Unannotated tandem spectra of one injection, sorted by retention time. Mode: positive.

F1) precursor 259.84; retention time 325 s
intense [over 25%]: 112.064 224.007 231.200 232.092 242.098 244.136
moderate [5 to 25%]: 80.944 112.999 147.192 159.123 171.204 171.835 181.148 185.170 188.230 189.009 190.158 202.028 203.063 212.768 214.022 221.990 228.024 243.158 245.093
faint [up to 5%]: 153.905 170.185 175.159 201.056

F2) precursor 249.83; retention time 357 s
intense [over 25%]: 84.994 107.025 116.935 134.963 150.980 189.096 193.043 203.217 231.117 232.261
moderate [5 to 25%]: 79.014 91.015 93.041 95.064 97.054 104.926 109.063 119.023 125.080 133.057 139.132 147.145 149.145 153.147 153.859 165.078 166.063 167.035 169.037 175.100 179.138 181.066 190.107 194.119 204.163 213.117

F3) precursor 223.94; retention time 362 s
intense [over 25%]: 96.956 113.922 125.077 200.830
moderate [5 to 25%]: 78.969 80.997 82.023 90.916 98.965 105.104 107.012 107.958 109.068 115.009 116.016 119.035 128.025 134.025 137.090 140.038 142.876 144.874 154.026 163.043 165.195 167.956 172.056 173.179 180.136 182.036 183.042 190.141 196.069 206.117 207.134 210.877

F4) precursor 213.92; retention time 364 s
intense [over 25%]: 157.865 196.026
moderate [5 to 25%]: 70.887 87.968 102.003 116.089 133.106 140.149 161.179 172.034 179.055 185.115 186.167 197.134 199.048 201.923 209.846
faint [up to 5%]: 74.005 85.068 91.114 112.939 126.984 130.065 135.818 136.901 141.174 142.022 171.097 172.972 176.845 181.910

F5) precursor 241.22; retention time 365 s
intense [over 25%]: 223.190
moderate [5 to 25%]: 108.963 137.008 149.125 157.112 165.083 167.134 187.131 199.175 205.150 209.231 212.909 226.193 235.754
faint [up to 5%]: 73.888 83.041 139.075 143.086 145.026 162.878 172.815 177.107 181.022 185.173 195.091 211.158 224.122 227.217

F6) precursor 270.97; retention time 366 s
intense [over 25%]: 235.163 253.057
moderate [5 to 25%]: 95.059 132.982 144.090 144.981 147.116 149.136 151.138 161.110 181.233 192.936 197.248 205.139 211.060 213.174 213.921 215.242 217.212 220.276 224.940 227.995 234.148 238.916 243.011 254.061 265.298 268.295
faint [up to 5%]: 105.033 132.119 137.149 165.169 169.221 170.062 175.201 206.131

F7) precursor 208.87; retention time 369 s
intense [over 25%]: 95.134 121.073 123.084 137.068 139.057 148.972 153.013 162.000 167.001 173.155 181.037 191.108 193.089
moderate [5 to 25%]: 80.916 96.854 99.059 103.018 106.895 109.081 110.995 124.079 125.045 127.063 131.165 132.997 135.088 142.936 145.058 152.084 155.189 163.032 180.116 186.009 190.208 193.974 196.805

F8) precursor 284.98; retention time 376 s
intense [over 25%]: 225.114 248.833 253.188 267.018
moderate [5 to 25%]: 102.115 118.895 121.161 123.015 130.052 158.887 168.992 172.025 194.792 196.174 239.164 241.003 245.845 246.834 257.147 276.309 279.135 281.096
faint [up to 5%]: 114.156 131.107 137.086 156.091 170.888 192.810 217.918 223.161 237.992 243.771 251.204 273.917

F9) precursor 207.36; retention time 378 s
intense [over 25%]: 133.140 145.060 147.121 151.102 189.027
moderate [5 to 25%]: 79.076 80.973 89.039 94.984 108.941 120.988 123.061 137.097 149.151 161.120 162.155 165.131 178.982 179.985 183.907 196.768
faint [up to 5%]: 84.949 95.894 97.077 106.911 138.158 143.181 151.989 166.004 184.910

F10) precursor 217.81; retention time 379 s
intense [over 25%]: 105.078 119.074 121.118 133.089 147.052 161.119 175.127 176.102 189.107 200.043 201.114 203.072
moderate [5 to 25%]: 80.882 95.034 107.048 109.013 110.044 111.987 114.104 122.160 122.918 130.002 136.046 137.850 148.051 149.114 157.067 159.047 160.051 162.131 172.198 177.043 181.944 190.008 207.899 212.150

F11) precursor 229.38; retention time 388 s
intense [over 25%]: 104.976 134.935 150.988 171.202 173.042 185.133 211.151 211.988 214.777
moderate [5 to 25%]: 78.935 93.018 97.029 106.961 108.020 113.114 127.114 130.926 135.971 148.174 149.122 155.101 160.946 169.178 183.044 184.144 188.029 188.967 189.943 193.073 198.092 201.184 202.231 202.958 218.966 220.127
faint [up to 5%]: 87.967

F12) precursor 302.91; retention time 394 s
intense [over 25%]: 285.241
moderate [5 to 25%]: 109.029 126.984 168.976 176.184 181.095 189.141 190.980 198.905 208.933 213.200 215.222 217.116 243.165 247.082 257.306 260.322 265.078 266.263 267.280 271.143 291.146
faint [up to 5%]: 118.918 143.006 149.059 162.986 197.217 205.032 218.014 218.902 221.059 232.966 236.971 245.158 261.037 279.958

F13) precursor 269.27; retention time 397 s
intense [over 25%]: 237.088 241.226 251.191
moderate [5 to 25%]: 149.045 209.125 215.249 233.013
faint [up to 5%]: 80.874 96.993 110.989 121.117 151.073 155.027 181.149 195.191 205.233 213.141 223.265 245.151 246.006

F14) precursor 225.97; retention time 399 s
intense [over 25%]: 107.895 109.042 140.986 147.037 170.126 197.878 208.151
moderate [5 to 25%]: 82.038 88.111 98.994 113.087 115.109 117.092 120.924 126.944 128.051 136.100 144.937 165.125 168.906 179.220 180.119 185.082 190.020 196.788 204.254 205.913 209.023 221.092 225.969
faint [up to 5%]: 67.038 96.010 105.980 124.123 146.022 206.778

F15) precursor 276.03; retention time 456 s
intense [over 25%]: 188.986 234.091 258.164
moderate [5 to 25%]: 105.132 162.991 185.167 191.179 194.221 205.007 206.218 216.149 217.123 218.984 219.957 235.192 238.228 243.969 248.240 252.847 260.726
faint [up to 5%]: 177.982 249.857

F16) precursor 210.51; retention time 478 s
intense [over 25%]: 167.969 192.185
moderate [5 to 25%]: 93.073 98.045 113.053 120.941 125.069 128.043 129.041 139.150 139.996 150.166 151.036 165.937 167.090 170.033 174.145 178.019 186.822 193.068 196.019
faint [up to 5%]: 95.945 107.102 108.063 131.991 140.861 147.090 205.941

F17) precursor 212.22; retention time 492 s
intense [over 25%]: 109.030 166.172 176.157 194.099 195.088
moderate [5 to 25%]: 72.092 78.956 85.982 95.011 96.081 100.054 107.125 111.048 112.963 115.961 126.038 128.081 136.023 138.116 139.108 140.180 141.847 148.190 152.163 167.145 168.138 171.197 177.098 185.177 186.901 198.238 199.842
faint [up to 5%]: 114.092 126.934 137.020 185.949

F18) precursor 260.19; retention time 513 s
intense [over 25%]: 199.908 204.015 223.984 236.090 236.775 242.084 250.833 255.757
moderate [5 to 25%]: 93.982 105.049 111.993 120.056 133.887 135.864 138.835 145.989 150.022 151.003 155.195 161.131 165.094 175.185 184.167 187.974 197.125 201.158 213.212 216.210 218.190 218.792 233.278 242.801 245.118 246.116
faint [up to 5%]: 81.008 100.003

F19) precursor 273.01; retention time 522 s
intense [over 25%]: 227.170 237.163 255.180 258.181
moderate [5 to 25%]: 133.943 141.033 143.090 172.137 172.785 186.939 197.069 202.065 203.120 207.167 215.152 216.806 218.928 227.956 243.162 245.133 260.884 266.924
faint [up to 5%]: 85.013 155.119 190.930 201.002 250.281

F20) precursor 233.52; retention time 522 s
intense [over 25%]: 104.915 177.101 217.175
moderate [5 to 25%]: 77.106 106.969 109.149 121.007 145.091 159.187 163.055 173.203 187.109 189.879 191.061 191.997 203.167 204.926 215.078
faint [up to 5%]: 80.942 91.097 94.857 107.954 118.076 121.962 129.096 131.066 135.063 137.083 148.910 153.089 173.905 222.766

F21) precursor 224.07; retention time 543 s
intense [over 25%]: 79.005 81.064 82.008 91.030 96.993 107.922 114.003 115.901 124.922 140.086 163.006 168.087 179.982 206.130 215.179
moderate [5 to 25%]: 105.136 109.007 117.086 126.031 135.012 143.028 144.993 159.975 164.156 165.010 172.108 173.218 178.106 181.926 182.941 188.237 190.179 192.916 196.069 207.206 217.770

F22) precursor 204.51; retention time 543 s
intense [over 25%]: 85.942 122.107 145.086 148.844 163.002 176.029 186.080 187.093 189.133 191.904
moderate [5 to 25%]: 80.882 97.986 106.950 112.037 118.031 132.941 133.840 140.128 142.017 165.936 168.020 174.807 180.896 191.232
faint [up to 5%]: 83.946 91.128 93.910 111.063 126.110 159.074 161.196 178.864

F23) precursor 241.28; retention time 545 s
intense [over 25%]: 223.216
moderate [5 to 25%]: 109.010 160.947 177.169 205.213 208.895 224.049 238.042
faint [up to 5%]: 80.999 82.962 94.928 111.146 121.003 127.015 128.902 135.141 141.120 146.939 148.938 181.982 194.842 199.058 200.251 213.212 217.868 227.258

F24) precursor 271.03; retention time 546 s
intense [over 25%]: 201.230 238.921 247.749 256.095 265.104
moderate [5 to 25%]: 129.943 141.136 147.928 164.892 173.117 177.225 181.019 197.060 202.048 203.025 211.088 215.156 221.084 225.018 226.859 235.183 242.978 254.088
faint [up to 5%]: 80.960 116.087 125.839 146.982 157.965 161.175 188.780 194.084 203.893 214.232

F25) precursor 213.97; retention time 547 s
intense [over 25%]: 101.965 158.037 196.076 201.811
moderate [5 to 25%]: 116.108 130.140 133.114 168.007 172.040 172.806 178.199 182.004 186.229 197.107 199.033
faint [up to 5%]: 71.058 83.056 87.080 88.062 97.096 117.946 122.083 126.039 127.982 135.015 161.133 170.010 190.833 209.860

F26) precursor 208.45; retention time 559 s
intense [over 25%]: 81.987 95.117 111.124 139.118 150.198 152.050 167.042 180.227 190.127 191.018
moderate [5 to 25%]: 81.001 95.883 97.057 113.978 121.148 121.881 122.892 123.891 134.017 135.079 146.091 151.188 156.979 160.154 161.155 161.942 163.066 166.014 175.052 176.146 181.178 181.875 184.074 185.038 194.124 198.975

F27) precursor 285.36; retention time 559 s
intense [over 25%]: 253.223 267.058
moderate [5 to 25%]: 159.061 211.118 223.117 225.153 235.144 249.085 262.318 266.244 268.096 278.791
faint [up to 5%]: 91.055 160.923 163.113 167.155 177.129 187.908 189.132 197.100 197.998 209.997 213.203 218.093 223.850 230.837 239.224 256.247 257.123 258.943 269.860

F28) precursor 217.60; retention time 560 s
intense [over 25%]: 118.972 121.089 133.016 146.963 161.160 175.056 189.128 200.030 202.175
moderate [5 to 25%]: 81.098 95.079 104.991 107.090 109.040 122.954 130.046 132.035 147.965 158.935 160.134 162.142 171.148 172.200 176.206 180.926 190.128 194.935 206.264
faint [up to 5%]: 76.068 78.886 91.076 111.059 125.164 149.063 155.105 188.078

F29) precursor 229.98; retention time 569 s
intense [over 25%]: 130.129 150.958 157.839 174.136 179.846 188.167 197.956 199.048 202.044 206.234 211.975 218.194
moderate [5 to 25%]: 74.959 80.943 88.960 101.104 105.005 128.053 149.960 152.037 156.078 162.165 163.137 167.954 169.156 170.039 180.797 184.171 185.139 186.171 188.971 191.932 194.204 201.053 206.946 212.915

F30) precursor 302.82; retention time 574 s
intense [over 25%]: 209.094 245.307 257.135 265.936 275.132 285.062 288.786 294.089
moderate [5 to 25%]: 98.946 107.039 115.154 123.112 139.023 146.125 161.158 172.823 191.814 203.134 207.084 220.825 225.202 227.042 229.078 230.915 246.127 247.092 252.023 259.216 267.052 270.994 279.246 283.865 288.102 290.869 291.863 296.683

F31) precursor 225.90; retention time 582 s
intense [over 25%]: 81.064 107.999 117.019 147.126 168.933 170.043 185.044 190.141 198.092 202.058 208.099
moderate [5 to 25%]: 80.112 93.858 95.083 99.087 109.080 110.060 113.924 114.937 120.137 121.097 125.014 125.917 126.969 128.153 137.117 141.069 143.816 152.067 180.130 181.878 182.960 206.931 209.135 210.151 221.128

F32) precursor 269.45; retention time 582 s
intense [over 25%]: 237.011 241.148 251.077
moderate [5 to 25%]: 116.005 177.193 191.228 205.262 209.190 215.177 219.105 233.185 245.872
faint [up to 5%]: 95.052 106.990 123.141 135.181 147.117 155.179 163.024 173.074 197.174 199.113 213.099 223.184 224.941 227.899 231.985 252.177 254.043

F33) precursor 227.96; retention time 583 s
intense [over 25%]: 87.989 147.032 172.161 175.034 193.187 200.216 210.108 211.043 216.083
moderate [5 to 25%]: 70.925 101.919 110.056 111.013 128.989 130.058 135.126 136.102 144.029 155.909 158.108 184.094 185.177 191.951 196.167 225.034 226.010
faint [up to 5%]: 71.935 73.879 85.082 95.114 119.136 139.880 167.943 173.001 219.035 221.853

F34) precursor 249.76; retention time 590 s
intense [over 25%]: 117.096 151.052 177.021 189.181 193.093 203.158 231.074
moderate [5 to 25%]: 84.900 91.027 92.911 95.050 96.919 104.932 107.083 109.084 118.974 121.061 123.087 133.126 135.116 147.084 152.066 153.053 163.084 164.958 167.037 175.128 178.132 179.174 187.074 204.143 207.218 213.232 220.912 226.786 232.115

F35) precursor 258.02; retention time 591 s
intense [over 25%]: 230.201 240.197
moderate [5 to 25%]: 88.069 96.905 124.908 155.172 177.174 188.075 197.191 202.082 222.127 225.981 226.928 249.217
faint [up to 5%]: 107.077 108.132 187.076 190.046 198.166 211.008 234.906

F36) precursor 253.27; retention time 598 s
intense [over 25%]: 235.200
moderate [5 to 25%]: 95.053 123.091 127.134 133.051 135.039 150.921 164.991 175.213 177.116 189.245 195.236 197.039 199.116 217.244 221.083 225.161 238.947
faint [up to 5%]: 88.997 121.095 128.121 147.169 152.965 160.124 168.993 179.029 182.211 196.151 207.043 210.936 226.066 229.760 237.790 240.786 241.819 243.888

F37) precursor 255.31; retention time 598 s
intense [over 25%]: 237.111
moderate [5 to 25%]: 88.001 130.122 219.044
faint [up to 5%]: 135.108 162.979 180.908 191.103 197.141 199.235 222.961 223.864 227.271 231.848 240.008 246.154

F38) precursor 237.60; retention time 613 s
intense [over 25%]: 157.055 181.086 201.257 218.956 220.199 235.048
moderate [5 to 25%]: 80.938 82.957 86.962 90.918 109.091 111.008 113.024 125.101 131.132 135.071 140.085 159.166 163.161 170.064 177.187 179.233 191.008 195.200 196.089 208.212 208.975
faint [up to 5%]: 93.113 123.965 127.035 183.169 193.051

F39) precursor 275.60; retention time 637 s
intense [over 25%]: 188.209 214.945 218.154 238.101 240.226 247.120 257.191 258.215 266.156
moderate [5 to 25%]: 120.111 135.074 146.932 150.953 162.975 165.132 177.036 182.091 183.169 184.089 194.065 197.100 216.091 216.997 218.924 223.790 225.011 227.815 231.103 231.996 235.286 241.102 255.260 255.976 261.189 267.024 268.178

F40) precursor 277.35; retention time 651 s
intense [over 25%]: 177.048 231.034 259.077
moderate [5 to 25%]: 82.945 139.000 149.047 153.041 163.189 167.175 175.166 185.110 189.118 190.190 203.142 221.256 241.145 246.186 248.161 249.111 268.149 268.967
faint [up to 5%]: 98.907 131.133 135.117 180.066 195.091 201.062 217.148 219.049 236.122 238.952 242.126 264.245

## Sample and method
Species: Okeania plumata
Mass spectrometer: LTQ Advantage Max spectrometer
Material: cyanobacteria
Method: LTQ Advantage Max
Project: Cyanobacteria, Okeania plumata
Repository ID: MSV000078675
